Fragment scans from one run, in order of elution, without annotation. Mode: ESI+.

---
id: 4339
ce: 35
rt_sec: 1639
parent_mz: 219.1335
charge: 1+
mz: [132.007, 173.085, 201.095]
h: [44, 76, 100]

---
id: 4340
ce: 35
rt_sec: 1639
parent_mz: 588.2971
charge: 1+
mz: [285.142, 356.238, 366.279, 374.172, 384.145, 402.109, 565.929, 570.262, 578.868]
h: [5, 2, 7, 4, 54, 100, 3, 3, 2]

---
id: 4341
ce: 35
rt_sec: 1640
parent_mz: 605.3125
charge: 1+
mz: [216.821, 270.150, 300.086, 306.070, 323.852, 341.126, 371.081, 387.199, 417.139, 435.324, 452.169, 453.259, 459.909, 470.172, 488.318, 531.128, 538.801, 550.262, 551.351, 559.168, 565.071, 569.308, 583.784, 587.246]
h: [2, 2, 5, 2, 4, 2, 4, 8, 4, 6, 18, 6, 4, 100, 61, 2, 2, 2, 7, 2, 2, 68, 7, 55]

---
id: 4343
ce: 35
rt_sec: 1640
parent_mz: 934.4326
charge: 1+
mz: [470.200, 500.241, 548.417, 563.382, 564.211, 581.356, 582.284, 589.234, 599.288, 617.332, 634.309, 652.342, 653.293, 670.227, 685.949, 688.386, 724.277, 733.391, 734.286, 741.329, 746.462, 751.376, 752.466, 759.404, 769.373, 787.440, 898.421, 916.485]
h: [2, 3, 3, 5, 3, 14, 4, 3, 19, 8, 3, 40, 17, 45, 2, 13, 3, 7, 3, 3, 66, 100, 17, 6, 92, 69, 6, 17]

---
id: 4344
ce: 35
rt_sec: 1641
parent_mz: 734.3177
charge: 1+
mz: [245.123, 260.149, 346.157, 358.193, 412.216, 423.234, 439.136, 447.122, 457.148, 475.087, 504.202, 524.409, 534.317, 545.838, 546.769, 552.332, 560.387, 570.194, 588.239, 588.880, 671.264, 685.070, 698.796, 716.277]
h: [4, 2, 4, 9, 4, 3, 3, 4, 21, 14, 8, 3, 7, 2, 2, 18, 19, 79, 100, 2, 3, 3, 4, 14]

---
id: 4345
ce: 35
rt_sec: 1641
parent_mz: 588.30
mz: [285.166, 303.168, 356.254, 366.244, 374.203, 384.127, 402.142, 570.317, 578.516]
h: [5, 2, 3, 4, 3, 51, 100, 3, 3]

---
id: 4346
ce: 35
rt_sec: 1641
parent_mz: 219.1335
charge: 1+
mz: [132.042, 173.035, 201.005]
h: [33, 70, 100]

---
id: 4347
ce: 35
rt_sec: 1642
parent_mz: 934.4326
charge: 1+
mz: [581.142, 583.205, 599.358, 600.315, 618.183, 652.310, 653.370, 654.194, 655.331, 670.143, 671.299, 672.284, 689.298, 717.636, 746.501, 747.448, 748.440, 751.312, 752.354, 753.246, 769.456, 770.295, 771.306, 787.563, 788.520, 789.499, 917.284, 918.375]
h: [15, 16, 17, 39, 19, 14, 73, 42, 18, 11, 72, 31, 30, 14, 25, 61, 55, 27, 98, 88, 22, 63, 100, 18, 83, 60, 21, 46]

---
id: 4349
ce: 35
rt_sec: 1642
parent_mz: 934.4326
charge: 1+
mz: [500.316, 563.306, 564.018, 581.392, 582.324, 599.347, 617.374, 652.312, 653.311, 670.370, 688.363, 710.587, 724.326, 725.465, 728.632, 733.369, 734.202, 741.117, 746.483, 751.385, 752.328, 759.357, 769.290, 786.896, 787.506, 880.337, 898.352, 916.522]
h: [3, 3, 3, 13, 4, 12, 4, 31, 10, 52, 14, 3, 4, 3, 3, 6, 4, 3, 47, 100, 13, 6, 82, 5, 56, 4, 3, 13]

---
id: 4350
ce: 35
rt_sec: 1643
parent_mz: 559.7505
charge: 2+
mz: [260.277, 385.151, 459.652, 486.532, 487.317, 493.556, 499.387, 504.183, 505.457, 542.208, 551.002, 597.476, 598.446, 615.307, 616.305, 633.320, 640.650, 730.351, 732.563, 734.338, 748.533, 841.241, 859.413, 860.523, 954.424, 955.373, 972.392, 973.508]
h: [4, 5, 3, 11, 4, 3, 30, 15, 3, 7, 9, 4, 4, 25, 6, 4, 3, 8, 5, 4, 12, 4, 32, 7, 12, 11, 100, 45]

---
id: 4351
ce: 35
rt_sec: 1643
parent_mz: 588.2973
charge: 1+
mz: [285.188, 356.146, 358.239, 366.118, 374.229, 384.148, 402.127, 578.745]
h: [4, 3, 2, 7, 2, 40, 100, 4]

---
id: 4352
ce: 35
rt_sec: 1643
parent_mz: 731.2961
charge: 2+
mz: [249.279, 341.340, 453.473, 487.347, 558.933, 595.384, 602.380, 608.919, 622.904, 633.178, 639.764, 648.797, 649.517, 658.037, 658.671, 673.438, 682.517, 700.399, 713.334, 714.173, 714.862, 722.501, 829.443, 830.713, 957.546, 1058.458, 1085.412, 1213.597]
h: [7, 5, 6, 7, 6, 7, 5, 36, 9, 11, 7, 9, 15, 56, 9, 25, 100, 38, 5, 44, 6, 14, 15, 12, 25, 5, 27, 57]

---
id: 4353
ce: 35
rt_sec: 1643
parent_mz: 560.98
mz: [217.246, 260.078, 353.412, 456.190, 459.834, 487.317, 493.507, 499.659, 500.908, 501.652, 502.835, 504.229, 505.274, 521.751, 540.107, 542.570, 551.419]
h: [2, 4, 2, 3, 5, 12, 9, 100, 3, 2, 3, 7, 8, 2, 6, 5, 11]

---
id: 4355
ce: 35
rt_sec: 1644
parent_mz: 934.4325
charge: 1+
mz: [429.175, 500.288, 563.453, 581.339, 599.388, 617.356, 634.254, 652.356, 653.219, 670.274, 688.419, 733.410, 734.410, 746.439, 751.382, 752.336, 759.492, 769.287, 787.443, 880.454, 898.536, 916.395]
h: [3, 3, 5, 15, 19, 6, 4, 39, 17, 39, 14, 6, 3, 54, 100, 13, 5, 74, 58, 3, 4, 14]

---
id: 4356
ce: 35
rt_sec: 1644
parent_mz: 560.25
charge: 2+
mz: [260.174, 385.314, 486.562, 487.262, 493.486, 499.415, 504.258, 505.265, 542.289, 550.797, 598.214, 615.350, 616.297, 640.560, 730.366, 731.450, 732.450, 734.353, 748.543, 841.405, 842.414, 859.425, 860.454, 954.433, 955.401, 956.323, 972.418, 973.481]
h: [5, 3, 10, 5, 5, 29, 15, 6, 11, 5, 3, 23, 4, 5, 8, 4, 4, 6, 15, 4, 4, 22, 11, 13, 13, 4, 100, 38]

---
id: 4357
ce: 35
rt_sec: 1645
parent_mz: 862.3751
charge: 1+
mz: [358.132, 374.114, 439.308, 457.210, 474.109, 504.609, 550.127, 565.100, 568.390, 570.084, 585.329, 586.181, 588.348, 603.297, 633.397, 653.290, 663.386, 680.223, 681.280, 688.265, 698.359, 699.355, 716.370, 782.400, 826.446, 827.407, 844.470, 845.495]
h: [10, 4, 7, 11, 6, 6, 4, 3, 7, 5, 10, 61, 11, 11, 4, 13, 5, 15, 12, 7, 42, 80, 55, 4, 6, 10, 100, 6]

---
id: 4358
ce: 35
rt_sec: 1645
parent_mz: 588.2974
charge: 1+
mz: [285.096, 303.159, 356.179, 366.144, 374.186, 384.152, 385.199, 402.130, 403.200]
h: [2, 2, 2, 4, 2, 42, 9, 100, 22]

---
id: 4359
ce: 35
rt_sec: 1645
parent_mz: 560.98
mz: [216.989, 259.777, 386.181, 389.264, 450.873, 456.119, 460.068, 469.333, 478.834, 486.392, 487.336, 494.090, 499.599, 504.329, 505.166, 521.245, 537.154, 541.031, 542.637, 543.405, 551.364]
h: [3, 2, 2, 5, 4, 3, 7, 2, 3, 4, 14, 6, 100, 8, 3, 13, 2, 2, 3, 2, 10]

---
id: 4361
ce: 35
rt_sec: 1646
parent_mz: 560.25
mz: [225.057, 243.307, 260.219, 261.273, 357.988, 371.158, 385.148, 389.216, 417.776, 430.484, 448.319, 451.331, 459.757, 462.228, 469.205, 477.888, 486.558, 487.314, 490.708, 499.375, 504.202, 505.119, 510.732, 540.405, 542.054, 542.925, 550.911, 556.888]
h: [2, 3, 21, 2, 3, 7, 18, 15, 2, 3, 3, 2, 5, 2, 5, 6, 54, 32, 2, 100, 65, 13, 4, 8, 34, 18, 23, 3]

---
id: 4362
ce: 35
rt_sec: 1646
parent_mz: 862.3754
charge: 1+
mz: [245.029, 260.143, 358.136, 374.200, 456.167, 457.236, 486.132, 552.053, 558.306, 567.440, 568.521, 569.817, 570.422, 585.582, 586.289, 588.448, 603.265, 653.380, 663.279, 671.144, 680.291, 681.358, 698.360, 699.306, 716.383, 826.432, 827.328, 844.522]
h: [3, 4, 9, 3, 3, 10, 2, 3, 2, 3, 7, 4, 4, 18, 41, 3, 16, 7, 4, 5, 6, 13, 43, 50, 51, 8, 6, 100]

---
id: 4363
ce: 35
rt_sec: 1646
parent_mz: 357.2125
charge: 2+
mz: [199.134, 226.989, 228.051, 348.678, 487.313, 488.306, 600.420, 601.515]
h: [17, 37, 2, 2, 100, 14, 12, 2]

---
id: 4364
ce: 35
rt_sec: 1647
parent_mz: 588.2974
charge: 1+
mz: [285.113, 303.156, 356.275, 366.096, 374.287, 384.099, 385.138, 402.094, 403.208, 570.360]
h: [4, 3, 2, 4, 2, 40, 14, 100, 26, 4]

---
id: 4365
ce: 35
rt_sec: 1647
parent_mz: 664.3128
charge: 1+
mz: [199.028, 216.149, 230.942, 300.245, 370.280, 405.190, 416.475, 427.919, 428.521, 434.312, 446.088, 465.529, 480.479, 497.719, 498.527, 509.864, 514.600, 515.292, 516.361, 533.273, 593.142, 606.186, 610.331, 611.316, 616.295, 628.374, 646.378, 647.456]
h: [4, 18, 20, 10, 5, 4, 12, 23, 16, 19, 40, 6, 10, 8, 4, 12, 10, 37, 9, 47, 8, 8, 8, 11, 9, 13, 100, 5]

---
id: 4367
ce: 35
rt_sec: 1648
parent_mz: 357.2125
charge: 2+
mz: [199.075, 227.063, 348.443, 373.348, 487.311, 488.398, 600.433, 601.534]
h: [17, 33, 4, 4, 100, 14, 13, 2]

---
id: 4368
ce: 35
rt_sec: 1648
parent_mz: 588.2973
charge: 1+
mz: [285.107, 366.191, 374.281, 384.128, 385.134, 402.141, 403.204, 570.397]
h: [3, 4, 2, 36, 11, 100, 17, 2]

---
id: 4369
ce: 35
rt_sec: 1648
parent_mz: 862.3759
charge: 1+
mz: [358.193, 374.064, 393.748, 457.020, 474.445, 550.512, 558.251, 568.219, 569.465, 570.279, 585.314, 586.276, 587.569, 588.386, 603.276, 605.430, 633.491, 635.312, 652.944, 680.180, 681.238, 688.412, 698.404, 699.387, 716.396, 826.492, 844.401, 845.385]
h: [17, 4, 10, 19, 8, 5, 4, 18, 6, 12, 18, 66, 5, 7, 5, 6, 4, 5, 13, 9, 32, 13, 80, 81, 57, 8, 100, 24]

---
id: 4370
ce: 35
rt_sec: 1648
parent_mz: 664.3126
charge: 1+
mz: [203.170, 213.145, 216.163, 330.334, 335.079, 347.178, 371.457, 378.227, 399.428, 410.315, 413.096, 416.230, 428.349, 434.267, 446.123, 480.196, 497.252, 515.370, 516.386, 527.416, 533.315, 551.367, 565.206, 618.416, 628.378, 629.368, 646.405, 647.433]
h: [5, 6, 5, 5, 3, 9, 3, 6, 6, 12, 6, 22, 7, 73, 25, 8, 20, 25, 10, 5, 100, 12, 6, 8, 26, 14, 75, 12]

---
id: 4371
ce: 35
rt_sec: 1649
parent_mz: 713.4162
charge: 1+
mz: [225.285, 226.072, 227.098, 228.177, 243.187, 253.965, 285.072, 296.369, 306.327, 339.375, 341.253, 367.439, 373.415, 451.387, 452.334, 469.354, 470.423, 487.378, 494.985, 566.535, 600.471, 601.346, 605.423, 611.395, 640.494, 678.627, 695.400, 696.574]
h: [10, 25, 27, 3, 90, 2, 4, 4, 6, 5, 80, 8, 13, 28, 66, 100, 7, 17, 6, 21, 14, 8, 4, 3, 3, 9, 13, 40]

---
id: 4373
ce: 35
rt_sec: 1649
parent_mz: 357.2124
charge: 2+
mz: [199.061, 227.075, 348.602, 373.322, 487.332, 488.343, 600.397, 601.569]
h: [18, 33, 4, 2, 100, 12, 11, 2]

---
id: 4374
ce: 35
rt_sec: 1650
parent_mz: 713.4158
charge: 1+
mz: [209.078, 225.170, 226.079, 226.998, 243.239, 296.116, 339.133, 340.694, 341.322, 356.274, 367.402, 373.339, 451.470, 452.478, 469.308, 470.200, 487.268, 549.553, 566.486, 583.384, 600.325, 611.585, 640.536, 641.381, 678.486, 695.426, 696.512, 700.754]
h: [7, 11, 26, 13, 59, 4, 4, 8, 49, 9, 14, 15, 20, 45, 100, 5, 21, 3, 13, 3, 6, 3, 6, 5, 6, 14, 41, 3]

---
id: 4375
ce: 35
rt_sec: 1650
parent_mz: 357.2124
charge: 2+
mz: [199.064, 227.052, 228.109, 348.508, 373.274, 487.299, 488.389, 489.324, 600.402, 601.451]
h: [16, 37, 4, 3, 3, 100, 23, 2, 14, 5]

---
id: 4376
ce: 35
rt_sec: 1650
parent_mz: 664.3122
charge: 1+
mz: [216.188, 231.111, 282.320, 303.209, 304.051, 318.139, 370.050, 391.951, 397.757, 405.320, 416.415, 428.033, 434.376, 446.340, 462.177, 497.331, 498.278, 499.330, 515.407, 516.151, 533.340, 601.028, 611.179, 618.422, 628.257, 629.109, 644.140, 646.395]
h: [13, 14, 8, 7, 6, 15, 8, 5, 5, 5, 9, 33, 40, 38, 6, 23, 6, 7, 24, 17, 100, 5, 7, 5, 24, 11, 7, 71]

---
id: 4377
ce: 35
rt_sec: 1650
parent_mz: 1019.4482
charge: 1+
mz: [411.121, 429.356, 447.284, 470.448, 537.392, 548.505, 555.219, 573.333, 581.427, 599.371, 617.438, 621.248, 638.479, 652.334, 674.367, 735.407, 736.778, 771.669, 797.402, 815.533, 833.005, 833.609, 836.440, 854.376, 872.463, 965.303, 983.446, 1001.600]
h: [5, 7, 91, 7, 11, 8, 19, 24, 3, 3, 3, 3, 10, 3, 5, 3, 4, 7, 13, 8, 22, 100, 34, 29, 55, 7, 59, 27]

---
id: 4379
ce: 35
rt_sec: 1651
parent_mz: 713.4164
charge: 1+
mz: [208.028, 209.206, 225.151, 226.171, 227.128, 243.266, 245.028, 323.689, 338.352, 339.294, 341.233, 356.166, 366.984, 373.285, 433.337, 451.294, 452.125, 456.241, 469.294, 470.273, 487.353, 548.644, 566.389, 577.213, 640.958, 695.136, 696.409, 697.179]
h: [12, 7, 7, 53, 18, 100, 5, 4, 6, 16, 60, 23, 7, 4, 3, 21, 42, 9, 63, 4, 28, 10, 27, 5, 10, 24, 60, 24]

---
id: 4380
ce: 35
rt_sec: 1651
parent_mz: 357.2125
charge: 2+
mz: [199.067, 227.024, 228.100, 348.936, 487.293, 488.341, 489.335, 600.328, 601.418]
h: [17, 35, 6, 3, 100, 27, 2, 9, 4]

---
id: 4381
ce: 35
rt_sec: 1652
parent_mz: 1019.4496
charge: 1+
mz: [379.329, 385.333, 411.330, 412.892, 429.126, 447.278, 537.181, 540.286, 548.339, 555.074, 573.401, 582.539, 635.166, 638.891, 650.559, 673.386, 735.458, 753.499, 797.381, 815.238, 818.443, 833.488, 836.468, 854.650, 872.570, 965.510, 983.753, 1001.554]
h: [4, 5, 4, 3, 4, 44, 12, 3, 13, 4, 21, 3, 4, 3, 2, 2, 4, 5, 12, 5, 6, 100, 12, 10, 13, 16, 21, 20]

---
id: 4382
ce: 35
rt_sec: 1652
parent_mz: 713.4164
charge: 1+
mz: [208.196, 209.159, 226.178, 227.006, 243.112, 244.208, 245.001, 339.345, 341.136, 342.354, 356.175, 366.115, 367.346, 373.312, 374.297, 451.217, 452.382, 453.275, 469.339, 470.347, 487.285, 488.394, 566.671, 567.432, 678.667, 695.410, 696.503, 697.699]
h: [5, 5, 22, 12, 77, 5, 6, 6, 60, 10, 13, 3, 8, 4, 5, 12, 32, 10, 100, 22, 21, 5, 11, 9, 4, 10, 21, 13]

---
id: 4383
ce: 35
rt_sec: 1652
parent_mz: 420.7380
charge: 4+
mz: [157.097, 185.001, 370.518, 405.042, 459.957, 478.956, 493.631, 499.634, 521.295, 527.179, 640.758]
h: [4, 6, 12, 2, 2, 5, 100, 63, 4, 6, 5]

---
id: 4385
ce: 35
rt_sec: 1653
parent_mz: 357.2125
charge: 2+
mz: [199.086, 200.174, 227.037, 228.021, 348.642, 373.408, 487.350, 488.333, 489.287, 600.421, 601.503]
h: [16, 2, 36, 5, 3, 2, 100, 21, 3, 12, 3]

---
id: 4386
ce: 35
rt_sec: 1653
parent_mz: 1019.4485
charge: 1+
mz: [447.208, 519.356, 520.104, 527.236, 537.563, 548.827, 555.388, 573.455, 599.268, 617.170, 650.258, 656.428, 735.647, 771.457, 792.451, 815.729, 818.438, 819.160, 832.843, 833.495, 836.392, 854.324, 872.449, 921.596, 957.386, 983.581, 1001.296, 1001.896]
h: [63, 3, 4, 3, 8, 8, 7, 14, 4, 5, 3, 3, 3, 3, 3, 4, 5, 8, 5, 100, 19, 34, 28, 3, 5, 31, 22, 4]

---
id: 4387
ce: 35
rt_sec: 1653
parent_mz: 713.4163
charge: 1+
mz: [209.168, 225.128, 226.062, 227.157, 243.073, 244.120, 320.971, 341.225, 342.218, 356.121, 367.314, 373.335, 374.237, 451.407, 452.343, 453.352, 469.244, 470.364, 487.327, 548.492, 566.556, 584.390, 599.905, 679.616, 695.425, 696.495, 697.522, 701.875]
h: [10, 13, 50, 21, 84, 5, 4, 59, 8, 11, 6, 11, 4, 20, 33, 10, 100, 24, 20, 5, 12, 4, 4, 5, 20, 28, 13, 3]

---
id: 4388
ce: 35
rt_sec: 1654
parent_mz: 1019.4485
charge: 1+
mz: [447.274, 448.211, 452.212, 494.651, 519.385, 539.020, 548.244, 549.288, 556.102, 559.328, 573.381, 574.508, 669.278, 735.478, 772.556, 833.482, 834.510, 837.425, 854.715, 855.752, 872.824, 873.570, 958.997, 967.155, 976.622, 983.165, 984.139, 1002.657]
h: [60, 19, 7, 6, 10, 17, 11, 19, 8, 7, 27, 7, 10, 6, 14, 59, 100, 37, 10, 11, 6, 45, 6, 6, 8, 12, 27, 29]

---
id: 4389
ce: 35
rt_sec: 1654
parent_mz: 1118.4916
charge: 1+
mz: [469.455, 542.521, 580.224, 597.731, 598.348, 678.002, 695.395, 698.690, 699.471, 712.426, 713.179, 796.341, 824.402, 826.468, 841.391, 842.262, 859.570, 902.183, 909.518, 936.662, 937.423, 954.559, 955.469, 972.592, 1046.331, 1083.382, 1100.554, 1101.437]
h: [6, 5, 23, 5, 12, 4, 11, 6, 5, 5, 11, 10, 9, 7, 14, 20, 8, 6, 4, 9, 5, 32, 29, 37, 4, 5, 100, 18]

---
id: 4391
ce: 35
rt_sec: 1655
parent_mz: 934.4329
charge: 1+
mz: [500.377, 581.370, 582.354, 599.313, 600.341, 652.415, 653.357, 654.319, 670.282, 671.236, 689.346, 707.388, 726.566, 734.013, 734.707, 746.384, 747.485, 751.354, 752.404, 753.391, 760.306, 769.300, 770.424, 787.403, 788.492, 899.532, 916.274, 917.391]
h: [6, 6, 7, 9, 20, 17, 36, 14, 21, 39, 6, 4, 5, 8, 4, 29, 44, 27, 100, 9, 7, 33, 90, 25, 58, 6, 4, 24]

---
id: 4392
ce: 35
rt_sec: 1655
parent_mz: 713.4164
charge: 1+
mz: [209.112, 225.234, 226.069, 226.987, 228.130, 243.175, 244.120, 245.056, 296.245, 339.314, 341.173, 342.186, 356.276, 367.241, 368.298, 373.322, 451.392, 452.304, 469.281, 470.380, 487.431, 488.321, 566.594, 567.497, 678.709, 695.575, 696.510, 697.518]
h: [4, 8, 33, 12, 4, 65, 8, 4, 4, 7, 71, 11, 4, 17, 4, 6, 13, 29, 100, 20, 17, 4, 14, 4, 5, 10, 32, 11]

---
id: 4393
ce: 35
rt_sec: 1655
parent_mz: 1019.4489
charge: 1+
mz: [447.233, 448.251, 537.356, 538.315, 548.308, 555.284, 556.378, 573.296, 574.260, 635.486, 636.220, 771.265, 798.691, 815.613, 819.202, 833.430, 834.518, 836.327, 837.506, 854.321, 855.636, 872.410, 873.477, 966.767, 983.421, 984.507, 1001.340, 1002.510]
h: [69, 22, 4, 4, 6, 8, 7, 12, 9, 9, 6, 9, 5, 7, 4, 60, 100, 12, 24, 16, 17, 23, 32, 4, 13, 34, 8, 29]

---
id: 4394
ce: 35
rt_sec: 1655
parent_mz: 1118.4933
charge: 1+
mz: [358.086, 451.258, 469.312, 475.382, 504.136, 570.174, 580.182, 598.080, 695.402, 699.303, 712.731, 713.607, 716.488, 730.470, 824.339, 825.289, 841.675, 842.418, 859.416, 909.589, 938.365, 944.366, 954.586, 955.309, 972.509, 1083.598, 1100.502, 1101.626]
h: [4, 9, 5, 4, 4, 6, 23, 9, 6, 4, 4, 5, 3, 4, 12, 4, 20, 32, 14, 4, 5, 3, 48, 27, 35, 5, 100, 13]

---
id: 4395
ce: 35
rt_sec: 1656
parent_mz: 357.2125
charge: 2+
mz: [199.059, 200.040, 226.994, 228.088, 348.971, 373.583, 487.355, 488.349, 489.305, 600.669, 601.460, 602.399]
h: [16, 7, 38, 25, 6, 4, 61, 100, 16, 6, 13, 3]

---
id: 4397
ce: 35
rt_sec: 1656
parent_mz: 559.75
mz: [222.147, 226.094, 242.206, 260.250, 368.137, 371.159, 385.238, 386.246, 387.415, 389.317, 411.143, 430.227, 462.349, 469.292, 473.251, 475.384, 477.886, 486.195, 486.816, 487.438, 488.686, 493.853, 504.265, 525.481, 540.153, 542.290, 549.662, 550.971]
h: [4, 6, 12, 36, 9, 23, 16, 4, 4, 29, 3, 4, 6, 10, 4, 8, 9, 49, 47, 17, 4, 4, 100, 12, 6, 89, 4, 50]

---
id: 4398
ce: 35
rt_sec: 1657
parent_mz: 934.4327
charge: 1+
mz: [581.453, 582.429, 599.493, 600.301, 618.331, 635.482, 652.348, 653.366, 654.289, 670.295, 671.311, 688.473, 689.319, 733.350, 734.444, 746.422, 747.505, 751.422, 752.400, 753.423, 760.351, 769.325, 770.417, 787.381, 788.401, 899.538, 916.463, 917.414]
h: [13, 13, 10, 12, 5, 6, 25, 31, 12, 42, 32, 5, 10, 7, 8, 48, 40, 62, 100, 26, 9, 50, 71, 41, 52, 13, 14, 21]

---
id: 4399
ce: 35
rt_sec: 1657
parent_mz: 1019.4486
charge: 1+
mz: [429.069, 447.255, 448.276, 537.522, 548.464, 549.382, 555.582, 556.276, 573.320, 574.270, 614.469, 635.374, 687.449, 798.504, 819.269, 833.439, 834.539, 836.409, 837.460, 838.456, 854.397, 855.333, 872.488, 873.455, 966.523, 983.708, 984.545, 1002.512]
h: [5, 56, 30, 8, 13, 13, 7, 9, 14, 13, 5, 6, 5, 8, 9, 66, 100, 6, 21, 5, 11, 24, 9, 24, 9, 17, 39, 26]

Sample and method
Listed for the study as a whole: food metagenome, blank sample
MS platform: LTQ-FT (Thermo Fisher Scientific)
Run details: organism: food metagenome; food: Yogurt
Project: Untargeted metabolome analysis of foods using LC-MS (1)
